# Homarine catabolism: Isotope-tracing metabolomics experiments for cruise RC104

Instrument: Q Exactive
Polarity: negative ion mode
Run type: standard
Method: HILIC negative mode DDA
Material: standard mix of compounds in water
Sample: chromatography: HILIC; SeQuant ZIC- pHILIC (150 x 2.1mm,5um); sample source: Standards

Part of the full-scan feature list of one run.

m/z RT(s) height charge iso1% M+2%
143.9146 4 4.8e4 - - -
61.0160 6 7.2e4 - - -
121.0283 10 2.2e4 - - -
334.8960 11 1.7e4 - - -
61.0206 13 1.3e4 - - -
212.0186 15 3.4e4 - - -
212.1327 17 3.7e4 - - -
211.0666 17 1.3e4 - - -
117.0910 18 1.5e4 - - -
212.0275 18 1.3e4 - - -
121.0282 20 1.8e4 - - -
212.1242 20 1.6e4 - - -
87.0075 20 1.5e4 - - -
212.8735 21 4.9e4 - - -
211.2799 21 4.9e4 - - -
198.0780 22 3.8e4 - - -
203.0931 22 2.6e4 - - -
67.0289 22 1.7e4 - - -
110.0235 22 1.4e4 - - -
149.0823 22 1.4e4 - - -
106.0468 22 1.3e4 - - -
125.0709 22 1.2e4 - - -
200.0570 22 1.2e4 - - -
106.0328 22 1.1e4 - - -
61.0255 23 1.8e4 - - -
134.8640 23 1.2e4 - - -
312.0111 25 2.2e4 - - -
121.0282 25 1.8e4 - - -
89.0132 27 3.4e4 - - -
119.0239 27 3.3e4 - - -
196.0622 27 1.6e4 - - -
114.9351 27 1.6e4 - - -
199.0730 27 1.5e4 - - -
171.0191 27 1.3e4 - - -
239.1045 27 1.2e4 - - -
207.9444 29 1.5e4 - - -
167.9517 29 1.2e4 - - -
125.0345 30 3.6e4 - - -
156.9955 30 1.2e4 - - -
212.0252 31 1.9e4 - - -
211.0619 31 1.1e4 - - -
377.9826 32 1.0e4 - - -
157.0510 33 6.4e4 - - -
183.0669 33 2.2e4 - - -
61.9920 33 1.5e4 - - -
134.0587 33 1.5e4 - - -
121.0589 33 1.2e4 - - -
212.0171 36 4.1e4 - - -
350.8699 36 1.3e4 - - -
115.0025 36 1.1e4 - - -
94.0034 37 2.3e4 - - -
100.0028 37 1.3e4 - - -
337.3305 37 1.2e4 - - -
116.0341 37 1.2e4 - - -
76.0027 37 1.1e4 - - -
121.0282 40 2.8e4 - - -
115.0137 40 1.2e4 - - -
272.0186 42 2.4e4 - - -
109.0759 42 1.1e4 - - -
61.1153 42 3.2e4 - - -
84.0191 44 1.9e4 - - -
148.0617 44 1.1e4 - - -
61.0257 45 2.3e4 - - -
178.9332 45 1.6e4 - - -
61.9920 45 1.5e4 - - -
198.9538 45 1.4e4 - - -
121.0282 46 1.9e4 - - -
61.0059 46 1.8e4 - - -
117.0545 46 1.2e4 - - -
91.9798 46 1.1e4 - - -
112.9980 46 1.0e4 - - -
241.2169 46 1.0e4 - - -
117.0194 46 1.0e4 - - -
107.0368 48 1.6e4 - - -
160.0143 48 1.5e4 - - -
61.0139 50 2.0e4 - - -
212.0190 52 2.4e4 - - -
139.9745 52 2.2e4 - - -
123.9009 53 4.9e4 - - -
211.9121 53 2.4e4 - - -
125.8992 53 2.2e4 - - -
135.0665 55 3.7e4 - - -
107.9329 55 3.4e4 - - -
160.0507 55 2.0e4 - - -
139.0502 55 1.5e4 - - -
474.2857 55 1.4e4 - - -
135.0347 55 1.2e4 - - -
204.9125 56 6.1e4 - - -
171.0668 56 5.5e4 - - -
133.0396 56 1.9e4 - - -
132.8667 56 1.8e4 - - -
225.0888 56 1.8e4 - - -
110.0235 56 1.6e4 - - -
61.0169 58 7.7e4 - - -
90.9323 58 3.0e4 - - -
61.0364 58 1.2e4 - - -
151.0614 58 1.1e4 - - -
121.0283 59 2.5e4 - - -
200.0934 59 1.8e4 - - -
212.1233 61 2.2e4 - - -
310.8776 61 2.1e4 - - -
128.0341 61 1.2e4 - - -
277.1443 61 1.1e4 - - -
174.0776 62 1.6e4 - - -
211.2795 63 4.3e4 - - -
61.0254 63 1.5e4 - - -
131.0351 65 6.2e4 - - -
61.0159 65 3.6e4 - - -
144.9744 65 3.5e4 - - -
94.0366 65 1.2e4 - - -
61.0092 65 1.1e4 - - -
244.9055 66 3.7e4 - - -
61.0361 66 3.3e4 - - -
95.9844 66 1.6e4 - - -
106.9425 66 1.1e4 - - -
222.1574 67 1.1e4 - - -
212.1158 67 1.1e4 - - -
294.9034 68 3.0e4 - - -
248.9729 68 1.7e4 - - -
62.9992 68 1.3e4 - - -
216.0884 69 1.8e4 - - -
140.0455 69 1.6e4 - - -
119.0477 69 1.2e4 - - -
112.0392 69 1.1e4 - - -
157.0860 69 1.1e4 - - -
95.9748 71 5.3e4 - - -
100.9246 71 1.5e4 - - -
103.9189 71 1.4e4 - - -
158.0463 71 1.3e4 - - -
191.0932 72 1.5e4 - - -
96.9836 72 1.3e4 - - -
115.0501 72 1.2e4 - - -
244.8744 73 2.1e4 - - -
61.0036 73 1.2e4 - - -
220.8868 73 1.0e4 - - -
61.1153 75 2.1e4 - - -
115.9195 75 1.3e4 - - -
114.9328 76 7.1e4 - - -
120.0191 76 1.4e4 - - -
92.9277 76 1.4e4 - - -
137.0459 76 1.4e4 - - -
216.8530 76 1.1e4 - - -
118.9257 78 3.1e4 - - -
216.0766 78 1.1e4 - - -
121.0283 79 2.7e4 - - -
107.9220 79 2.4e4 - - -
195.9052 79 1.7e4 - - -
474.2853 79 1.2e4 - - -
138.9093 80 5.0e4 - - -
178.9021 80 3.7e4 - - -
144.9148 80 1.3e4 - - -
134.8935 81 2.2e4 - - -
160.0142 81 1.3e4 - - -
84.0190 83 1.9e4 - - -
87.0075 83 1.5e4 - - -
118.9316 83 1.2e4 - - -
141.0003 84 6.9e4 - - -
131.0351 84 5.4e4 - - -
545.1008 84 2.7e4 - - -
61.9981 84 2.6e4 - - -
290.1395 84 1.3e4 - - -
159.0667 85 5.4e4 - - -
212.8732 85 4.9e4 - - -
211.2801 85 4.6e4 - - -
186.0777 85 4.4e4 - - -
211.9128 85 2.2e4 - - -
187.0617 85 2.1e4 - - -
210.0778 85 1.7e4 - - -
164.0820 85 1.7e4 - - -
125.0708 85 1.5e4 - - -
174.0776 85 1.4e4 - - -
122.0711 85 1.1e4 - - -
211.7870 85 1.1e4 - - -
84.0442 85 1.1e4 - - -
100.0027 87 1.4e4 - - -
156.9201 87 1.4e4 - - -
98.9656 87 1.2e4 - - -
174.0664 87 1.2e4 - - -
178.0614 87 1.1e4 - - -
263.9388 88 2.3e4 - - -
239.0668 88 1.7e4 - - -
265.9367 88 1.6e4 - - -
415.0727 88 1.6e4 - - -
207.1383 88 1.0e4 - - -
216.0884 90 1.7e4 - - -
191.0567 90 1.2e4 - - -
166.0613 90 1.1e4 - - -
61.0087 90 1.0e4 - - -
212.1327 91 3.1e4 - - -
107.0238 92 5.7e4 - - -
160.0619 92 2.2e4 - - -
158.0462 92 1.6e4 - - -
67.0289 92 1.5e4 - - -
305.0818 92 1.4e4 - - -
435.0585 92 1.2e4 - - -
262.1447 92 1.1e4 - - -
118.0398 93 6.6e4 - - -
333.1918 93 6.4e4 - - -
147.0666 93 6.0e4 - - -
131.0351 93 5.9e4 - - -
90.0085 93 3.0e4 - - -
121.0395 93 2.7e4 - - -
89.0132 93 1.5e4 - - -
323.0628 93 1.4e4 - - -
125.8989 93 1.3e4 - - -
139.0502 93 1.3e4 - - -
333.1554 93 1.2e4 - - -
90.9701 95 5.6e4 - - -
61.0142 95 2.2e4 - - -
92.0322 95 1.7e4 - - -
198.9538 95 1.0e4 - - -
141.0003 96 7.6e4 - - -
184.0066 96 1.5e4 - - -
156.9955 96 1.2e4 - - -
61.0023 98 1.5e4 - - -
347.1347 99 1.5e4 - - -
297.1528 99 1.4e4 - - -
317.1240 100 6.8e4 - - -
105.9347 100 4.1e4 - - -
222.1574 100 1.5e4 - - -
207.9443 100 1.5e4 - - -
98.9325 100 1.1e4 - - -
321.1454 102 3.6e4 - - -
121.0283 102 2.6e4 - - -
222.9143 102 1.5e4 - - -
175.0967 103 3.9e4 - - -
253.1442 103 1.3e4 - - -
171.1382 104 4.7e4 - - -
229.1440 105 1.5e4 - - -
61.0043 105 1.5e4 - - -
67.0289 105 1.2e4 - - -
108.0524 107 4.3e4 - - -
135.0347 107 1.3e4 - - -
91.9798 107 1.0e4 - - -
303.1083 108 6.6e4 - - -
258.1346 108 5.2e4 - - -
147.0836 108 4.5e4 - - -
121.0282 108 2.7e4 - - -
61.0090 108 1.2e4 - - -
188.0922 108 1.2e4 - - -
212.0180 110 4.2e4 - - -
211.9124 110 2.9e4 - - -
61.0203 110 1.3e4 - - -
219.0123 110 1.3e4 - - -
94.0367 110 1.2e4 - - -
212.1329 111 3.5e4 - - -
282.0515 111 2.8e4 - - -
343.0266 111 2.8e4 - - -
408.9986 111 1.9e4 - - -
160.0143 111 1.3e4 - - -
131.0352 112 5.6e4 - - -
245.1028 112 1.9e4 - - -
147.0190 112 1.9e4 - - -
109.0759 112 1.6e4 - - -
366.0297 112 1.4e4 - - -
115.0025 112 1.2e4 - - -
131.0702 113 4.0e4 - - -
212.2373 113 3.7e4 - - -
187.0605 113 2.9e4 - - -
144.9148 113 1.6e4 - - -
305.0297 113 1.3e4 - - -
217.1074 115 4.2e4 - - -
211.9124 115 3.1e4 - - -
165.0400 115 1.6e4 - - -
121.0282 116 3.9e4 - - -
225.0888 116 2.0e4 - - -
184.0067 116 1.4e4 - - -
474.2859 116 1.2e4 - - -
104.0241 116 1.2e4 - - -
273.0980 117 4.7e4 - - -
240.0431 117 3.1e4 - - -
197.1178 117 1.3e4 - - -
147.0652 118 4.8e4 - - -
177.0912 118 2.7e4 - - -
87.0075 118 1.4e4 - - -
204.0882 118 1.2e4 - - -
134.0587 118 1.1e4 - - -
244.1187 120 6.0e4 - - -
184.0621 120 1.9e4 - - -
92.0322 120 1.7e4 - - -
107.0368 120 1.5e4 - - -
203.0930 120 1.3e4 - - -
244.8746 120 1.1e4 - - -
138.0298 121 2.1e4 - - -
84.0191 121 2.1e4 - - -
69.0081 121 1.7e4 - - -
207.9444 121 1.3e4 - - -
148.0618 121 1.2e4 - - -
124.0505 123 7.6e4 - - -
201.1126 123 5.3e4 - - -
186.0777 123 5.2e4 - - -
162.0664 123 4.3e4 - - -
76.9868 123 2.8e4 - - -
119.0239 123 2.5e4 - - -
200.0934 123 2.4e4 - - -
108.0384 123 2.2e4 - - -
152.0456 123 2.1e4 - - -
117.0194 123 1.9e4 - - -
140.0455 123 1.9e4 - - -
174.0777 123 1.8e4 - - -
202.0728 123 1.8e4 - - -
89.0132 123 1.7e4 - - -
160.0617 123 1.6e4 - - -
210.0778 123 1.4e4 - - -
164.0456 123 1.4e4 - - -
94.0034 123 1.4e4 - - -
95.0602 123 1.3e4 - - -
151.0615 123 1.3e4 - - -
161.0459 123 1.3e4 - - -
158.0463 123 1.2e4 - - -
149.0598 123 1.1e4 - - -
135.0347 124 1.6e4 - - -
143.0702 124 1.3e4 - - -
133.0590 125 2.2e4 - - -
158.0714 125 1.6e4 - - -
337.3305 125 1.4e4 - - -
213.1127 127 4.0e4 - - -
121.0283 127 3.3e4 - - -
171.1018 127 2.1e4 - - -
171.0191 127 1.7e4 - - -
355.1873 127 1.6e4 - - -
222.9143 127 1.6e4 - - -
211.0666 127 1.5e4 - - -
265.1574 127 1.4e4 - - -
211.2799 128 5.5e4 - - -
212.1324 128 3.4e4 - - -
131.0338 128 3.1e4 - - -
98.9656 128 2.0e4 - - -
110.0235 128 1.2e4 - - -
98.9325 128 1.1e4 - - -
112.9980 128 1.0e4 - - -
147.0189 129 1.1e4 - - -
203.0920 131 2.1e4 - - -
138.9404 131 1.8e4 - - -
212.1237 131 1.6e4 - - -
61.0266 131 1.3e4 - - -
159.0476 132 2.9e4 - - -
106.9425 132 1.5e4 - - -
275.1137 133 4.5e4 - - -
191.0377 133 2.3e4 - - -
129.0546 133 2.1e4 - - -
139.0754 133 2.0e4 - - -
166.0613 133 1.6e4 - - -
248.9731 133 1.6e4 - - -
221.1542 134 6.0e4 - - -
139.0276 134 5.7e4 - - -
136.6105 134 1.7e4 - - -
310.8776 134 1.5e4 - - -
191.0707 136 7.4e4 - - -
273.9169 136 1.4e4 - - -
198.9538 136 1.3e4 - - -
105.9347 137 3.4e4 - - -
112.9844 138 7.4e4 - - -
76.9867 138 3.1e4 - - -
74.0235 138 2.2e4 - - -
157.0861 140 3.2e4 - - -
165.0773 140 3.1e4 - - -
221.1853 140 2.9e4 - - -
173.0459 140 2.3e4 - - -
294.1791 141 1.7e4 - - -
193.0863 142 3.2e4 - - -
123.0440 142 2.5e4 - - -
171.0192 142 1.5e4 - - -
123.5298 142 1.4e4 - - -
135.0441 144 6.1e4 - - -
115.0389 144 6.0e4 - - -
80.9156 144 5.8e4 - - -
78.9176 144 4.5e4 - - -
129.0546 144 4.5e4 - - -
61.1152 144 4.4e4 - - -
169.0974 144 4.2e4 - - -
171.0113 144 4.2e4 - - -
143.0703 144 3.8e4 - - -
61.0039 144 3.4e4 - - -
92.9277 144 1.4e4 - - -
238.1275 145 3.3e4 - - -
117.0545 145 3.1e4 - - -
222.9144 145 2.9e4 - - -
355.1874 145 1.9e4 - - -
121.0395 146 7.6e4 - - -
160.0619 146 7.2e4 - - -
211.2802 146 7.1e4 - - -
135.0665 146 6.9e4 - - -
212.8732 146 6.9e4 - - -
202.0728 146 6.6e4 - - -
95.9748 146 6.0e4 - - -
90.0085 146 6.0e4 - - -
164.0456 146 5.3e4 - - -
161.0460 146 5.1e4 - - -
137.0344 146 5.1e4 - - -
61.0358 146 5.0e4 - - -
133.0396 146 5.0e4 - - -
216.0884 146 5.0e4 - - -
152.0455 146 4.3e4 - - -
179.0566 146 4.2e4 - - -
162.0776 146 4.1e4 - - -
174.0776 146 4.0e4 - - -
123.0188 146 4.0e4 - - -
61.0143 146 3.9e4 - - -
138.0186 146 3.7e4 - - -
